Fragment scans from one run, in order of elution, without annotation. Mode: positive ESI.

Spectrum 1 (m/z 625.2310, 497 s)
{"mz": [89.0624,195.0648,281.0992,281.1193,367.1380,368.1414,453.1559,453.1747,539.2100,593.9616],
 "rel_int": [16,22,40,19,100,19,17,56,44,19]}

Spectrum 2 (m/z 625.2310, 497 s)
{"mz": [281.0964,281.1083,348.2616,367.1381,389.2555,453.1712,502.9502,539.2003,539.2164,608.3422],
 "rel_int": [41,31,18,100,13,48,14,26,72,15]}

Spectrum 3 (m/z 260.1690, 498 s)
{"mz": [81.0686,119.0826,119.0896,125.0997,136.9354,149.0780,161.0987,178.1026,243.0939,245.1234],
 "rel_int": [36,100,57,45,36,32,37,30,36,67]}

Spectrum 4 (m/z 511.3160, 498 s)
{"mz": [73.0308,221.1316,241.1323,277.2300,278.1889,311.1823,350.1621,374.2324,429.3349,471.2604],
 "rel_int": [50,90,69,100,58,62,54,61,73,56]}

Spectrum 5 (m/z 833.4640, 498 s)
{"mz": [255.1619,277.1766,733.3370,741.2216,784.9020,792.2853,816.2181,817.3147,829.9481,830.2558],
 "rel_int": [59,55,76,73,61,75,55,61,100,63]}

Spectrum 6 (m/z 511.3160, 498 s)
{"mz": [147.1292,229.1243,251.1338,287.2177,338.1728,368.1933,370.2212,446.2736,493.0804,511.3220],
 "rel_int": [16,10,11,15,12,13,9,17,9,100]}

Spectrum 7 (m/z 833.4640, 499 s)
{"mz": [413.1227,618.0059,669.5573,698.2874,753.3677,793.7625,798.2317,812.7534,815.9545,833.4559],
 "rel_int": [9,11,8,10,8,9,13,11,10,100]}

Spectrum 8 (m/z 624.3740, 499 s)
{"mz": [426.3261,427.3264,438.2010,444.3311,445.3265,445.3453,462.3369,462.3602,481.2130,606.8672],
 "rel_int": [26,7,6,100,7,7,6,6,5,5]}

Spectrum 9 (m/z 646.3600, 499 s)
{"mz": [260.2286,270.8811,334.7144,393.2309,437.2218,484.7318,569.8500,606.2907,632.3658,637.7924],
 "rel_int": [61,63,100,65,79,63,77,83,79,67]}

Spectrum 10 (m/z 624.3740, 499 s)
{"mz": [97.1077,408.7937,426.3195,427.3288,444.3304,445.3309,445.3552,462.3411,524.2687,566.2507],
 "rel_int": [7,9,11,6,100,21,6,10,5,5]}

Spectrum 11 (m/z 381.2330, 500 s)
{"mz": [115.0577,171.0634,173.0795,227.0563],
 "rel_int": [4,100,18,5]}

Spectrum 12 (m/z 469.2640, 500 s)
{"mz": [121.1025,135.1257,187.1487,203.1845,229.1939,275.1952,317.1233,328.1594,423.3304,423.3602],
 "rel_int": [67,74,50,50,81,74,60,72,51,100]}

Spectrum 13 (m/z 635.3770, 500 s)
{"mz": [89.0575,207.0658,238.1992,306.1512,319.2148,419.3791,563.3785,595.2904,599.3719,629.3286],
 "rel_int": [79,100,69,53,51,88,100,56,64,56]}

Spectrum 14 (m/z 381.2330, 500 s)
{"mz": [126.9353,171.0628,173.0827,319.0085,321.2606],
 "rel_int": [3,100,14,4,5]}

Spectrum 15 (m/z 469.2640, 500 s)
{"mz": [95.0880,119.0869,121.1010,137.1360,149.1386,203.1824,215.1857,229.2040,353.2150,423.3730],
 "rel_int": [74,59,100,57,59,97,92,54,54,97]}

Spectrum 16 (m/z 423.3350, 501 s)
{"mz": [93.0689,95.0891,135.1178,163.1516,175.1489,203.1773,217.1971,243.2072,255.2193,365.3293],
 "rel_int": [51,100,65,53,79,57,72,55,67,73]}

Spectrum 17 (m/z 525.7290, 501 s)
{"mz": [105.0712,195.1576,261.0298,407.0970,448.0867,467.3610,481.0869,482.0988,505.2321,505.2519],
 "rel_int": [14,11,21,19,14,20,100,34,31,30]}

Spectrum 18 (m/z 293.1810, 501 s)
{"mz": [91.0559,95.0916,97.1008,120.0304,121.0748,121.1075,123.1184,149.0941,179.0951,220.1812],
 "rel_int": [85,46,63,59,59,75,89,54,100,72]}

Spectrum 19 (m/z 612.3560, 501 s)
{"mz": [89.0613,105.0703,121.0677,131.0688,133.0832,261.0876,269.1599,315.8227,570.3674,595.3362],
 "rel_int": [31,92,28,29,32,25,100,35,26,26]}

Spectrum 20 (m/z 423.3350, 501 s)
{"mz": [105.0725,121.1035,133.1039,149.1327,161.1316,173.1366,175.1540,201.1625,203.1884,257.2268],
 "rel_int": [49,64,89,53,99,86,51,100,87,76]}

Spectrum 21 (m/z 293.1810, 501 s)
{"mz": [91.0516,105.0305,105.0678,105.0746,113.0988,133.0726,145.1029,149.0954,249.1533,276.1828],
 "rel_int": [53,93,68,68,63,52,56,73,58,100]}

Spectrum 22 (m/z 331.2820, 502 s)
{"mz": [167.1542,168.1587,249.2330,250.2354],
 "rel_int": [100,8,82,9]}

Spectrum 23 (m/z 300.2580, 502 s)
{"mz": [58.0666,104.0715,144.0458,144.0795,174.1294,181.1084,190.1621,210.1402,258.1825,260.2110],
 "rel_int": [11,100,8,9,16,7,7,14,8,7]}

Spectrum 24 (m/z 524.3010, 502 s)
{"mz": [89.0617,93.0707,121.0650,133.0868,165.0923,177.1727,209.1137,403.2392,435.3423,481.0912],
 "rel_int": [65,32,82,100,39,30,28,33,31,25]}

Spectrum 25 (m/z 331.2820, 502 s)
{"mz": [167.1541,168.1587,249.2330,250.2372],
 "rel_int": [100,5,78,10]}

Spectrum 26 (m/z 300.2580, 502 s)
{"mz": [58.0647,71.0878,95.0898,104.0716,170.1012,248.0404,258.1923,260.1999,272.1781,283.2008],
 "rel_int": [30,12,7,100,7,11,10,8,7,6]}

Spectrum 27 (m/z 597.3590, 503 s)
{"mz": [131.0896,139.1227,187.1541,245.1836,245.1926,285.2178,365.1988,421.3430,551.3115,561.3552],
 "rel_int": [30,31,41,30,53,38,29,100,26,28]}

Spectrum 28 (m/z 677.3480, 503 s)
{"mz": [83.0868,225.1334,248.1903,323.1033,425.9643,499.7914,516.7797,555.9711,648.3932,661.3716],
 "rel_int": [32,35,32,40,40,33,100,50,33,40]}

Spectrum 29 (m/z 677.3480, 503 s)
{"mz": [210.1311,227.0918,429.1823,478.2408,588.3755,595.2966,597.6490,633.3774,647.7933,660.3810],
 "rel_int": [33,89,31,36,91,60,33,38,100,64]}

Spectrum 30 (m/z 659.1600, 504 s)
{"mz": [133.0902,166.0942,171.0139,207.0684,229.0481,265.1118,266.1175,471.1471,471.1659,471.1817],
 "rel_int": [6,5,5,13,100,71,5,5,9,8]}

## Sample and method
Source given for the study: cover crops
Preparation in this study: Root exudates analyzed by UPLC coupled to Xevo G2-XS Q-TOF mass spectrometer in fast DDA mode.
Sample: material: root exudate
Project: CoverCrop RootExudates LCMS/MS DDA
Accession: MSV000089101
